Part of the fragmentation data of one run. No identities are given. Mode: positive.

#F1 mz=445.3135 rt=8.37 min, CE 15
159.168=52, 250.171=38, 278.824=41, 307.084=67, 308.192=47, 334.159=50, 344.945=77, 376.807=54, 440.054=63, 445.313=999

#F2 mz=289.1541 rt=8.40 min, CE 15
179.106=792, 182.839=829, 186.831=735, 193.882=698, 206.856=735, 215.190=999, 221.132=716, 221.199=961, 244.019=698, 254.006=886

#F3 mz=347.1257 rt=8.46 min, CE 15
105.034=646, 110.097=999, 179.069=970, 209.102=558, 225.111=676, 263.711=823, 265.136=586, 299.238=558, 309.185=500, 323.161=588

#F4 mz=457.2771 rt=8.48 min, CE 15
313.160=7, 322.709=7, 457.277=999

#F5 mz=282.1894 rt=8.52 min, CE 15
107.084=836, 108.040=732, 115.052=635, 135.096=999, 135.120=709, 136.964=612, 175.033=930, 181.051=774, 224.065=612, 243.135=645

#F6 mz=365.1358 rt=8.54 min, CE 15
212.946=28, 243.102=38, 271.912=29, 297.229=30, 305.857=35, 318.384=40, 319.737=29, 324.223=33, 359.974=46, 365.135=999

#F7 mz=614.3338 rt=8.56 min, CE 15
147.057=641, 195.103=619, 214.058=530, 228.273=729, 256.039=663, 288.805=530, 345.765=818, 362.755=707, 473.449=597, 614.328=999

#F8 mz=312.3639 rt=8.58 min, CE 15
111.952=133, 119.984=126, 236.171=98, 254.110=112, 254.136=210, 312.363=999

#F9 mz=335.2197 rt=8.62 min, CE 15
155.871=794, 183.156=367, 256.167=393, 279.875=384, 279.909=367, 285.027=512, 322.988=999, 326.977=435, 329.243=376, 335.218=546

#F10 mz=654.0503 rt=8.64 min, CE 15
188.106=59, 401.148=55, 458.125=57, 464.779=52, 484.536=59, 490.693=48, 507.544=57, 610.036=76, 632.066=75, 654.049=999

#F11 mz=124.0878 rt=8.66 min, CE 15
107.066=999

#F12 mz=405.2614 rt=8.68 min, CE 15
100.057=14, 153.977=19, 203.084=16, 219.244=16, 227.022=19, 293.133=16, 296.800=20, 349.097=14, 385.313=14, 405.260=999

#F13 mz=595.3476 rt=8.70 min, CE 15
184.073=188, 244.889=178, 373.955=130, 441.240=168, 501.846=168, 507.343=184, 536.347=108, 547.264=117, 581.314=222, 595.343=999

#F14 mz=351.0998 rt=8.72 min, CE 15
115.095=699, 131.084=366, 186.065=433, 210.133=483, 211.111=549, 212.118=999, 214.099=749, 216.048=483, 253.085=616, 308.162=450

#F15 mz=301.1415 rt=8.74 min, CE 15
108.912=248, 132.958=256, 133.043=296, 170.801=330, 179.943=303, 201.176=249, 284.919=289, 289.224=249, 296.226=249, 301.143=999

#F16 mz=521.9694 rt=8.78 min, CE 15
164.030=429, 177.013=384, 180.069=361, 184.888=999, 347.787=519, 355.834=339, 380.822=305, 390.252=305, 453.952=542, 521.968=361

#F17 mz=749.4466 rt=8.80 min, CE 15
353.246=50, 407.229=50, 481.325=54, 491.915=72, 516.520=57, 525.043=80, 526.309=64, 586.408=62, 602.317=69, 749.444=999

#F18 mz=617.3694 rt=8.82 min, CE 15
147.087=58, 158.981=58, 161.046=68, 327.908=57, 419.232=67, 426.887=57, 486.504=55, 506.235=76, 579.735=56, 617.368=999

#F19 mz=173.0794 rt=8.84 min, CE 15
103.132=444, 107.050=915, 118.067=858, 135.093=999, 143.081=473, 148.091=473

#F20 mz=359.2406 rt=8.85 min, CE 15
120.092=78, 133.068=112, 171.047=78, 217.106=87, 280.144=70, 282.875=55, 315.207=42, 321.145=42, 325.179=40, 359.239=999

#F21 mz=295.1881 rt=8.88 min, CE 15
118.878=999, 123.054=610, 158.890=643, 195.203=847, 197.916=610, 215.814=694, 221.108=593, 248.181=914, 253.027=898, 263.007=813

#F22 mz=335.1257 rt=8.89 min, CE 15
146.095=486, 182.894=513, 184.892=554, 184.897=462, 221.105=567, 243.103=999, 260.932=783, 262.109=729, 266.147=702, 335.121=702

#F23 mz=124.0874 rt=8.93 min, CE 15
107.058=272, 108.071=291, 124.087=999

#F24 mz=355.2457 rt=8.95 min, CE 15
140.035=216, 153.983=159, 196.096=150, 204.876=216, 256.720=203, 298.156=213, 300.807=163, 315.062=156, 324.870=159, 355.245=999

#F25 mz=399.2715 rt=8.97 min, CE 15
124.011=584, 127.057=679, 148.088=547, 236.175=905, 240.878=547, 283.267=677, 300.885=547, 364.824=999, 383.273=660, 399.274=935

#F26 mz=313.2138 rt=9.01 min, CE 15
105.096=340, 121.837=393, 202.054=273, 202.159=326, 245.006=280, 259.751=380, 262.941=346, 266.757=300, 290.299=306, 313.211=999

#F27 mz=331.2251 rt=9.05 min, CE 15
119.086=260, 136.969=186, 165.073=539, 182.095=186, 193.103=177, 230.109=289, 240.267=214, 248.060=307, 291.228=344, 331.223=999

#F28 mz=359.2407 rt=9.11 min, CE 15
142.904=41, 184.888=39, 197.035=75, 212.866=126, 268.336=39, 328.959=53, 333.134=43, 342.123=43, 344.852=96, 359.243=999

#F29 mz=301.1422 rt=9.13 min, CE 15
108.962=567, 128.952=405, 134.097=405, 143.073=810, 165.059=783, 172.992=513, 177.165=999, 196.956=594, 231.168=945, 268.872=432

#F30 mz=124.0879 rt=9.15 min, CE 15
103.916=378, 110.092=370, 112.902=400, 115.836=394, 115.869=644, 116.026=555, 117.970=442, 120.892=666, 121.152=999, 124.085=910

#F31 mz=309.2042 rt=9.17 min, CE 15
128.958=842, 170.968=548, 171.148=803, 184.890=901, 223.114=548, 232.126=999, 237.130=470, 251.097=744, 253.179=920, 299.183=490

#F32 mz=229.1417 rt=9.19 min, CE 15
125.018=400, 131.072=799, 139.055=483, 145.092=699, 149.079=366, 150.104=733, 158.095=383, 201.034=999, 215.129=500, 229.140=433

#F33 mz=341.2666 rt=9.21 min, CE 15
132.126=88, 143.075=81, 189.201=79, 203.961=75, 250.171=99, 253.248=77, 272.955=77, 312.262=103, 314.298=88, 341.265=999

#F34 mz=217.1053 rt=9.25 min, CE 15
116.062=323, 129.064=485, 158.070=585, 161.084=293, 162.096=293, 202.073=352, 204.176=308, 206.092=616, 217.103=711, 217.109=999

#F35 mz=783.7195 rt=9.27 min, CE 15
107.956=60, 261.862=59, 295.039=35, 457.342=44, 528.359=36, 528.485=46, 534.868=37, 565.617=37, 590.767=32, 783.717=999

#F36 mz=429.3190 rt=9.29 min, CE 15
141.071=6, 158.963=9, 263.202=6, 311.290=6, 329.309=7, 330.071=6, 332.877=6, 333.329=6, 408.249=10, 429.320=999

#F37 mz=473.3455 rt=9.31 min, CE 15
122.163=93, 135.006=56, 142.969=51, 179.965=49, 200.860=46, 230.079=46, 351.154=48, 380.824=73, 440.205=59, 473.345=999

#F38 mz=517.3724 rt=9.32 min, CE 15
185.237=167, 186.890=148, 188.219=391, 268.094=200, 312.838=167, 351.091=138, 456.737=191, 474.800=153, 492.018=234, 517.370=999

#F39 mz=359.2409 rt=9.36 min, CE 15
158.034=37, 184.888=79, 223.005=100, 224.912=39, 225.880=84, 255.203=64, 279.175=40, 325.075=66, 342.216=57, 359.241=999

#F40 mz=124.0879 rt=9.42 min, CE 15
102.920=278, 104.879=208, 106.137=208, 108.995=208, 110.137=236, 118.158=275, 119.911=208, 120.909=208, 121.908=194, 124.087=999

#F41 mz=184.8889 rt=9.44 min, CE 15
107.061=833, 126.132=611, 129.066=749, 140.067=472, 147.092=444, 154.064=777, 156.077=416, 159.095=777, 169.087=611, 172.089=999

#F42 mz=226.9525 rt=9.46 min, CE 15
130.060=239, 134.096=593, 135.103=552, 144.083=302, 146.102=343, 167.073=332, 170.098=999, 184.090=566, 198.091=364, 200.083=333

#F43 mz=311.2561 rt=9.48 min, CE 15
108.943=79, 195.202=66, 202.221=118, 251.119=75, 274.819=98, 284.919=69, 295.857=73, 295.921=68, 307.257=73, 311.257=999

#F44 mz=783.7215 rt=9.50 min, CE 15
226.952=43, 312.877=40, 320.059=35, 429.988=30, 537.318=41, 552.994=40, 642.596=40, 660.217=59, 699.967=51, 783.718=999

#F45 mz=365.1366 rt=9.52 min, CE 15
135.003=195, 179.003=999, 279.096=285, 299.900=402, 324.326=467, 336.231=415, 365.135=973, 365.142=320

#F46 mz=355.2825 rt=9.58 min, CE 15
178.970=27, 184.886=22, 230.161=23, 294.853=20, 300.093=24, 315.225=36, 328.139=21, 338.344=21, 346.077=29, 355.282=999

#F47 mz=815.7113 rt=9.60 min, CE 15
173.017=54, 380.227=81, 481.289=86, 509.887=77, 537.495=66, 559.469=76, 728.061=104, 773.737=56, 798.436=66, 815.705=999

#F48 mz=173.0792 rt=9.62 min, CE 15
114.850=701, 118.994=850, 141.137=595, 155.885=638, 157.955=999, 161.094=978, 167.930=808, 168.993=829, 169.907=617, 169.986=617

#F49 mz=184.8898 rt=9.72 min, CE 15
144.078=624, 145.064=999, 148.084=791, 154.069=624

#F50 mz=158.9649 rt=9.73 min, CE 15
123.083=518, 142.065=703, 143.076=518, 144.078=555, 145.072=999

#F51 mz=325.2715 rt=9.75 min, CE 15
128.074=246, 138.068=219, 143.049=273, 155.183=286, 177.000=316, 191.778=273, 228.173=300, 313.196=294, 314.664=273, 325.272=999

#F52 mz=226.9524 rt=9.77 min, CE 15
103.054=372, 122.059=588, 159.096=372, 160.087=386, 161.107=372, 170.075=588, 174.103=703, 209.203=999, 213.119=588, 224.118=431

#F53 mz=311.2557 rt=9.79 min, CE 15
109.074=441, 122.082=999, 133.066=534, 181.066=627, 184.892=883, 185.892=883, 222.151=883, 254.140=395, 268.147=581, 311.256=813

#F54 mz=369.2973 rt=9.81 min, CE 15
134.978=124, 163.903=121, 187.056=200, 210.074=105, 222.909=100, 234.951=134, 270.222=137, 329.375=116, 343.187=137, 369.296=999

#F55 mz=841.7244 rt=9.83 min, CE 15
178.864=85, 253.254=82, 305.874=71, 329.138=70, 571.460=85, 608.878=65, 728.155=96, 832.609=68, 841.722=999, 841.737=516

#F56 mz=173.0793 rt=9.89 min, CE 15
114.068=755, 125.976=444, 127.059=488, 129.890=555, 131.071=621, 136.839=733, 144.083=621, 158.806=621, 159.808=533, 160.082=999

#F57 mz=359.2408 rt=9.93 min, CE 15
158.031=105, 178.035=52, 184.892=42, 214.078=46, 242.774=87, 307.295=58, 319.225=48, 339.116=52, 356.331=95, 359.240=999

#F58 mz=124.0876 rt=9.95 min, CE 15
101.003=365, 111.083=511, 114.843=465, 120.078=482, 124.089=999

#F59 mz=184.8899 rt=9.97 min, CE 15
103.056=749, 115.057=714, 126.094=500, 129.068=996, 147.092=642, 150.139=963, 154.064=999, 171.092=749

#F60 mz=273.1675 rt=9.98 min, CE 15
158.048=314, 176.145=256, 180.080=302, 181.930=197, 203.047=267, 203.166=335, 230.071=256, 231.143=197, 246.161=232, 273.167=999

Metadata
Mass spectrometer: Waters SYNAPT G2-S
